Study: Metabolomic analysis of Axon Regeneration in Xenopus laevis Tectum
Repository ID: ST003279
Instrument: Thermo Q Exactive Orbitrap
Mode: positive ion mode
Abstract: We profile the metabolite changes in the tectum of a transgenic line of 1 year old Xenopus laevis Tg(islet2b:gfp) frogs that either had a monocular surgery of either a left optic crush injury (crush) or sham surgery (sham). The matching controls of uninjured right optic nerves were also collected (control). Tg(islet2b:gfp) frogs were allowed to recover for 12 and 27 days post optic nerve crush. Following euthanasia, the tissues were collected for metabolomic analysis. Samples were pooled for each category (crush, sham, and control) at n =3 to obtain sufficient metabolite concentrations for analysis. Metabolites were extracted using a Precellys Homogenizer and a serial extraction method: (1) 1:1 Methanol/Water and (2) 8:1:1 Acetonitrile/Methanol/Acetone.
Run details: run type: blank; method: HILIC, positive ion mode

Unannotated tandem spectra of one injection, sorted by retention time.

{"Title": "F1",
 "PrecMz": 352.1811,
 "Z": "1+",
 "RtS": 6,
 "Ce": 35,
 "Mz": [54.9221, 72.9191, 74.0969, 79.0255, 80.9999, 81.0108, 91.8613, 91.8641, 93.8601, 93.9213, 93.9568, 148.0978, 195.9083, 196.1470, 219.0566, 279.0923, 321.2796],
 "ab": [3, 4, 100, 3, 5, 4, 8, 8, 4, 4, 4, 4, 4, 4, 12, 72, 4]}

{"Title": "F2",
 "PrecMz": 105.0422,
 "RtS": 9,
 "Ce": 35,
 "Mz": [50.9398, 61.9506, 62.0849, 93.9373],
 "ab": [70, 82, 68, 100]}

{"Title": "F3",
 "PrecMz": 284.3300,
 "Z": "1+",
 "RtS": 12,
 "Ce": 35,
 "Mz": [60.0814, 284.3300],
 "ab": [3, 100]}

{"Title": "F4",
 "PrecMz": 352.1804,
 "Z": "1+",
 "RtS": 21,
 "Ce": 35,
 "Mz": [74.0969, 201.0455, 219.0562, 279.0922],
 "ab": [100, 5, 18, 68]}

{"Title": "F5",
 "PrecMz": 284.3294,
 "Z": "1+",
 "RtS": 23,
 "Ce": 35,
 "Mz": [60.0814, 284.3299],
 "ab": [2, 100]}

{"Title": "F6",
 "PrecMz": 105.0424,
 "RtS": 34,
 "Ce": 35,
 "Mz": [60.0814, 61.0848, 61.9977, 70.0990, 72.0759, 80.8701, 81.0359, 86.8805],
 "ab": [74, 100, 42, 45, 46, 51, 54, 48]}

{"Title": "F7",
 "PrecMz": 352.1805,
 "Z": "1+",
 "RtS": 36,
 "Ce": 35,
 "Mz": [74.0718, 74.0969, 91.8627, 219.0566, 279.0923],
 "ab": [2, 100, 2, 2, 92]}

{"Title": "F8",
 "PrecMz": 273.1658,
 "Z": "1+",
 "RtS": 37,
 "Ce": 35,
 "Mz": [53.2566, 54.2977, 60.7006, 67.8243, 87.7113, 91.8621, 110.4298, 110.4497, 137.5637, 196.4197, 220.7300, 246.0045, 273.1661],
 "ab": [5, 5, 5, 6, 9, 17, 6, 6, 6, 7, 7, 6, 100]}

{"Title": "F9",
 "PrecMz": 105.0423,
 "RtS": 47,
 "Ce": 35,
 "Mz": [59.0558, 60.0814, 61.0847, 64.0163, 72.0723, 94.1252],
 "ab": [51, 52, 100, 80, 56, 68]}

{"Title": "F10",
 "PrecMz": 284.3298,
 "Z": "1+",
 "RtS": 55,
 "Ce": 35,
 "Mz": [60.0814, 284.3301],
 "ab": [3, 100]}

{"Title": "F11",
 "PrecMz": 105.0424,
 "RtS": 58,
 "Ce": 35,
 "Mz": [60.0814, 61.0848, 82.9620, 91.8609, 91.8633],
 "ab": [60, 100, 44, 56, 78]}

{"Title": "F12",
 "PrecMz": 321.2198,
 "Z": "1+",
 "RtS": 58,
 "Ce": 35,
 "Mz": [91.0545, 220.0598, 280.0957, 282.3150, 283.3182, 291.1729, 305.1889, 306.1969, 321.2202],
 "ab": [1, 1, 4, 1, 1, 4, 1, 1, 100]}

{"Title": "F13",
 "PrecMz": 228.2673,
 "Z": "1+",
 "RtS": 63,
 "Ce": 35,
 "Mz": [80.0624, 81.0457, 117.0920, 149.8989, 157.8485, 195.7798, 210.1414, 228.2679],
 "ab": [16, 23, 19, 19, 17, 18, 20, 100]}

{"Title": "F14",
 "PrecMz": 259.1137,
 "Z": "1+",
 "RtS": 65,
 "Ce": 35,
 "Mz": [93.9926, 93.9983, 130.1079, 130.9766, 188.1699, 228.0961, 235.0151, 247.9944, 248.2848],
 "ab": [77, 77, 71, 85, 74, 70, 69, 71, 100]}

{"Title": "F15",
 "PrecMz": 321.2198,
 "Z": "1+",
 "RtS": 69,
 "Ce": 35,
 "Mz": [62.0529, 68.9694, 81.9324, 91.0544, 94.0052, 158.8640, 196.0595, 241.1021, 248.0442, 248.2171, 248.2741, 257.9663, 280.0954, 282.3149, 283.3176, 291.1732, 305.1886, 306.1965, 321.2202],
 "ab": [1, 1, 1, 3, 1, 1, 1, 2, 2, 1, 1, 1, 3, 3, 4, 10, 6, 3, 100]}

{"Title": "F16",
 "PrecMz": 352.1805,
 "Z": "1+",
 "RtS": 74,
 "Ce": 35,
 "Mz": [61.9921, 62.0073, 65.0034, 74.0969, 91.8609, 91.8634, 98.8878, 178.0633, 194.1513, 195.8132, 219.0567, 247.9247, 279.0924, 323.3354, 324.1114],
 "ab": [8, 9, 8, 100, 8, 22, 8, 9, 10, 10, 25, 9, 73, 10, 11]}

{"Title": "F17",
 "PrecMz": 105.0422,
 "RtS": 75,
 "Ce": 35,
 "Mz": [62.0447, 72.9916, 79.8938],
 "ab": [100, 99, 83]}

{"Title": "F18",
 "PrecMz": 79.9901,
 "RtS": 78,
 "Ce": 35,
 "Mz": [53.3146, 58.5723, 63.0260, 65.0031, 70.5900, 76.8760],
 "ab": [93, 91, 92, 89, 92, 100]}

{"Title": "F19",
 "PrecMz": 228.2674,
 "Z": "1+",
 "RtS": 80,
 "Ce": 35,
 "Mz": [52.8884, 56.8124, 60.0814, 63.7393, 65.1958, 87.7164, 93.9726, 109.3543, 143.7768, 146.5838, 168.7330, 176.7422, 228.2679],
 "ab": [8, 7, 14, 7, 7, 16, 8, 7, 7, 7, 8, 7, 100]}

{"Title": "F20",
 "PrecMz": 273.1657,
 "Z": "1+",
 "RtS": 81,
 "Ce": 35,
 "Mz": [71.0669, 88.9235, 116.0078, 118.8840, 131.0669, 159.0722, 234.9652, 273.1662],
 "ab": [18, 21, 23, 21, 19, 20, 22, 100]}

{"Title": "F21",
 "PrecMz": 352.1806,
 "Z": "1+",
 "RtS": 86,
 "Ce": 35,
 "Mz": [74.0969, 90.9238, 91.8630, 201.0452, 211.0594, 219.0564, 248.1404, 279.0923, 280.2665, 316.2750],
 "ab": [100, 4, 12, 5, 6, 7, 5, 66, 5, 6]}

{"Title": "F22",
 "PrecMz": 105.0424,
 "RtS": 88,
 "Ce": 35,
 "Mz": [53.0324, 56.9462, 60.0814, 61.0847, 72.8967, 76.9449, 91.8624, 93.9061, 95.1187],
 "ab": [25, 27, 53, 100, 25, 28, 84, 31, 29]}

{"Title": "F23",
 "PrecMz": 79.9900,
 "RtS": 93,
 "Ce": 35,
 "Mz": [52.4686, 54.9520, 55.1564, 56.1340, 66.5422, 70.4143, 70.5964, 71.2712, 78.4503],
 "ab": [77, 93, 89, 95, 82, 96, 94, 95, 100]}

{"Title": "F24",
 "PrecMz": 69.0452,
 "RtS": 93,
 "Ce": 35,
 "Mz": [51.8199, 54.9710, 58.4668, 62.1822, 62.3280, 69.0452],
 "ab": [6, 7, 8, 6, 6, 100]}

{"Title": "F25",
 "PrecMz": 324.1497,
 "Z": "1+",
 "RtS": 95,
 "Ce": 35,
 "Mz": [91.8627, 201.0459, 219.0563, 242.0719, 279.0924],
 "ab": [4, 13, 52, 2, 100]}

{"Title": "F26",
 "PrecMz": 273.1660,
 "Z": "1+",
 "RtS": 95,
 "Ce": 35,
 "Mz": [60.0814, 241.2346, 273.1663],
 "ab": [1, 1, 100]}

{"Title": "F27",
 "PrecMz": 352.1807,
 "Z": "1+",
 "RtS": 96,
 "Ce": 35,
 "Mz": [74.0969, 91.8615, 131.1691, 186.9664, 194.9533, 219.0562, 279.0925],
 "ab": [100, 3, 2, 2, 2, 7, 87]}

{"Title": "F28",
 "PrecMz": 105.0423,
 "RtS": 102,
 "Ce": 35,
 "Mz": [60.0814, 61.0847, 77.8765, 79.8908, 91.8627],
 "ab": [50, 100, 30, 35, 36]}

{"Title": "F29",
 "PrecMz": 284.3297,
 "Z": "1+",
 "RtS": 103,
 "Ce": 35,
 "Mz": [60.0814, 284.3299],
 "ab": [3, 100]}

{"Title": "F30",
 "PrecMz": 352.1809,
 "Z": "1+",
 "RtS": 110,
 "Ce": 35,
 "Mz": [53.9935, 62.0082, 70.0102, 74.0969, 81.1013, 91.8614, 91.8641, 110.8992, 113.8488, 117.0202, 219.0565, 248.1092, 254.7504, 279.0924],
 "ab": [6, 7, 7, 100, 8, 17, 14, 7, 8, 9, 13, 8, 9, 100]}

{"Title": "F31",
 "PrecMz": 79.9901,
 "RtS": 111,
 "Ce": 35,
 "Mz": [54.8350, 59.6319, 62.0247, 63.1910, 66.1924, 72.7929],
 "ab": [86, 97, 88, 94, 100, 90]}

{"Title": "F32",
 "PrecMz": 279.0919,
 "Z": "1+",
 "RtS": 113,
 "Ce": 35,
 "Mz": [62.0393, 80.0403, 91.8626, 134.9258, 156.8941, 158.8071, 185.9510, 195.8615, 201.0462, 210.0067, 219.0565, 263.2089, 279.0928],
 "ab": [1, 2, 2, 2, 2, 2, 2, 2, 3, 2, 26, 2, 100]}

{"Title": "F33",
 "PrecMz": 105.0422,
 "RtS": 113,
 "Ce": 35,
 "Mz": [60.0815, 61.0846, 62.0490, 64.0163],
 "ab": [53, 100, 37, 41]}

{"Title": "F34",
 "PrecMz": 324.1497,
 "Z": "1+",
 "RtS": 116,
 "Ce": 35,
 "Mz": [91.8627, 201.0459, 219.0563, 248.1042, 279.0924],
 "ab": [6, 17, 53, 2, 100]}

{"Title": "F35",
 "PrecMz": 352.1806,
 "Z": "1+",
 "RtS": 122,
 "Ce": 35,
 "Mz": [74.0969, 91.8629, 201.0459, 219.0563, 279.0923],
 "ab": [100, 4, 4, 17, 72]}

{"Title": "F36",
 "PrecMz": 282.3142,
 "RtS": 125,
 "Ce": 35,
 "Mz": [50.0118, 60.0814, 69.0704, 77.0678, 81.0653, 91.8632, 94.0125, 282.3144],
 "ab": [4, 21, 6, 4, 8, 7, 6, 100]}

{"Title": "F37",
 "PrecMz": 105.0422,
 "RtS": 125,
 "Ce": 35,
 "Mz": [54.9822, 60.0813, 69.0055, 80.9255, 81.0568, 86.1019, 94.0654],
 "ab": [85, 100, 77, 87, 86, 82, 95]}

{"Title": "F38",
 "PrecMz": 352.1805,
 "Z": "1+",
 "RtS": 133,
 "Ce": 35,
 "Mz": [54.9657, 61.9838, 62.0471, 74.0969, 111.0360, 131.0919, 131.9917, 219.0563, 260.3017, 279.0922, 324.6736, 325.9009],
 "ab": [6, 6, 6, 100, 6, 9, 6, 20, 7, 76, 6, 7]}

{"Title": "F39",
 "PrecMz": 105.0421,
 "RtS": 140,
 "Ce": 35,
 "Mz": [60.0815, 61.0848, 64.9116, 69.8984, 77.0616, 91.8622, 93.9855],
 "ab": [52, 38, 29, 29, 33, 100, 34]}

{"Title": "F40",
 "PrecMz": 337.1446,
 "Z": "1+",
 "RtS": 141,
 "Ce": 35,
 "Mz": [59.0610, 279.0924],
 "ab": [100, 18]}
